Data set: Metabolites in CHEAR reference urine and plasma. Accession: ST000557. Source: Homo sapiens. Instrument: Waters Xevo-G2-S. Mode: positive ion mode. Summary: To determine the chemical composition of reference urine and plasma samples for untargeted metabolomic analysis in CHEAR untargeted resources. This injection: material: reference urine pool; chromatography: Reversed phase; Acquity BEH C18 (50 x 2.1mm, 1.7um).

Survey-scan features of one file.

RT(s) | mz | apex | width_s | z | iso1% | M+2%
30 | 279.948 | 4.8e2 | 6 | - | - | -
30 | 397.950 | 4.0e2 | 9 | - | - | -
30 | 157.081 | 7.6e1 | 14 | - | - | -
31 | 155.975 | 3.5e2 | 7 | - | - | -
31 | 208.967 | 3.3e2 | 9 | - | - | -
31 | 214.979 | 3.1e2 | 18 | - | - | -
31 | 140.003 | 3.1e2 | 8 | - | - | -
31 | 282.955 | 2.1e2 | 13 | - | - | -
31 | 557.909 | 1.0e2 | 7 | - | - | -
32 | 279.101 | 5.7e2 | 4 | - | - | -
32 | 391.993 | 3.5e2 | 8 | - | - | -
32 | 116.056 | 3.3e2 | 10 | - | - | -
32 | 158.077 | 2.9e2 | 7 | - | - | -
32 | 237.010 | 2.5e2 | 10 | - | - | -
32 | 284.990 | 1.4e2 | 16 | - | - | -
32 | 249.996 | 1.0e2 | 5 | - | - | -
32 | 277.929 | 8.2e1 | 9 | - | - | -
33 | 139.989 | 2.7e2 | 10 | - | - | -
33 | 239.058 | 1.3e2 | 10 | - | - | -
33 | 196.998 | 1.2e2 | 6 | - | - | -
33 | 333.022 | 1.1e2 | 11 | - | - | -
33 | 390.210 | 9.3e1 | 16 | - | - | -
33 | 398.984 | 9.0e1 | 8 | - | - | -
33 | 314.930 | 8.2e1 | 5 | - | - | -
33 | 323.145 | 6.9e1 | 10 | - | - | -
34 | 390.980 | 6.8e2 | 12 | - | - | -
34 | 277.959 | 4.1e2 | 5 | - | - | -
34 | 558.910 | 2.4e2 | 10 | - | - | -
34 | 200.023 | 2.0e2 | 8 | - | - | -
34 | 214.960 | 2.0e2 | 9 | - | - | -
34 | 139.983 | 1.2e2 | 12 | - | - | -
34 | 394.971 | 1.2e2 | 7 | - | - | -
34 | 447.866 | 9.6e1 | 16 | - | - | -
34 | 216.000 | 6.3e1 | 11 | - | - | -
35 | 329.023 | 3.5e2 | 5 | - | - | -
35 | 398.970 | 2.2e2 | 10 | - | - | -
35 | 194.113 | 1.6e2 | 10 | - | - | -
35 | 210.962 | 1.3e2 | 8 | - | - | -
35 | 171.151 | 1.2e2 | 13 | - | - | -
35 | 110.070 | 1.1e2 | 4 | - | - | -
36 | 428.988 | 1.4e2 | 7 | - | - | -
36 | 426.994 | 1.1e2 | 8 | - | - | -
36 | 392.207 | 7.5e1 | 6 | - | - | -
37 | 387.987 | 5.8e2 | 5 | - | - | -
37 | 279.956 | 5.4e2 | 6 | - | - | -
37 | 252.071 | 3.4e2 | 7 | - | - | -
37 | 194.125 | 2.9e2 | 7 | - | - | -
37 | 283.931 | 1.7e2 | 9 | - | - | -
37 | 236.146 | 1.5e2 | 10 | - | - | -
37 | 396.969 | 1.3e2 | 8 | - | - | -
37 | 335.013 | 1.2e2 | 11 | - | - | -
37 | 398.939 | 9.1e1 | 18 | - | - | -
37 | 158.990 | 7.9e1 | 8 | - | - | -
38 | 389.997 | 5.2e2 | 8 | - | - | -
38 | 285.967 | 4.6e2 | 12 | - | - | -
38 | 279.098 | 4.4e2 | 5 | - | - | -
38 | 112.128 | 1.7e2 | 10 | - | - | -
38 | 559.905 | 1.4e2 | 11 | - | - | -
38 | 141.980 | 1.3e2 | 6 | - | - | -
38 | 113.161 | 7.9e1 | 8 | - | - | -
39 | 139.999 | 3.9e2 | 8 | - | - | -
39 | 329.009 | 3.1e2 | 10 | - | - | -
39 | 118.095 | 2.6e2 | 9 | - | - | -
39 | 253.029 | 1.6e2 | 8 | - | - | -
40 | 392.967 | 3.5e2 | 6 | - | - | -
40 | 558.890 | 3.1e2 | 10 | - | - | -
40 | 328.018 | 2.8e2 | 8 | - | - | -
40 | 553.908 | 2.7e2 | 4 | - | - | -
40 | 327.047 | 1.9e2 | 24 | - | - | -
40 | 555.902 | 1.8e2 | 9 | - | - | -
40 | 281.951 | 1.3e2 | 6 | - | - | -
40 | 302.984 | 1.2e2 | 16 | - | - | -
41 | 279.088 | 6.9e2 | 7 | - | - | -
41 | 287.932 | 3.1e2 | 20 | - | - | -
41 | 385.955 | 2.6e2 | 8 | - | - | -
41 | 225.964 | 2.2e2 | 9 | - | - | -
41 | 393.944 | 2.0e2 | 5 | - | - | -
41 | 224.132 | 1.4e2 | 8 | - | - | -
42 | 288.928 | 2.0e2 | 7 | - | - | -
42 | 239.074 | 1.9e2 | 5 | - | - | -
43 | 155.973 | 5.5e2 | 15 | - | - | -
43 | 279.103 | 4.1e2 | 4 | - | - | -
43 | 325.021 | 3.8e2 | 10 | - | - | -
43 | 399.948 | 3.7e2 | 12 | - | - | -
43 | 395.950 | 2.8e2 | 5 | - | - | -
43 | 447.892 | 2.3e2 | 8 | - | - | -
44 | 469.879 | 3.4e2 | 12 | - | - | -
44 | 279.945 | 2.8e2 | 10 | - | - | -
44 | 556.908 | 2.8e2 | 28 | - | - | -
44 | 558.918 | 2.0e2 | 11 | - | - | -
44 | 229.152 | 2.0e2 | 10 | - | - | -
44 | 224.952 | 2.0e2 | 8 | - | - | -
44 | 139.984 | 1.6e2 | 8 | - | - | -
44 | 330.019 | 1.4e2 | 21 | - | - | -
46 | 388.944 | 4.8e2 | 9 | - | - | -
46 | 553.914 | 3.7e2 | 9 | - | - | -
46 | 388.225 | 2.7e2 | 5 | - | - | -
46 | 208.974 | 2.6e2 | 7 | - | - | -
46 | 97.051 | 2.5e2 | 11 | - | - | -
46 | 553.883 | 2.4e2 | 10 | - | - | -
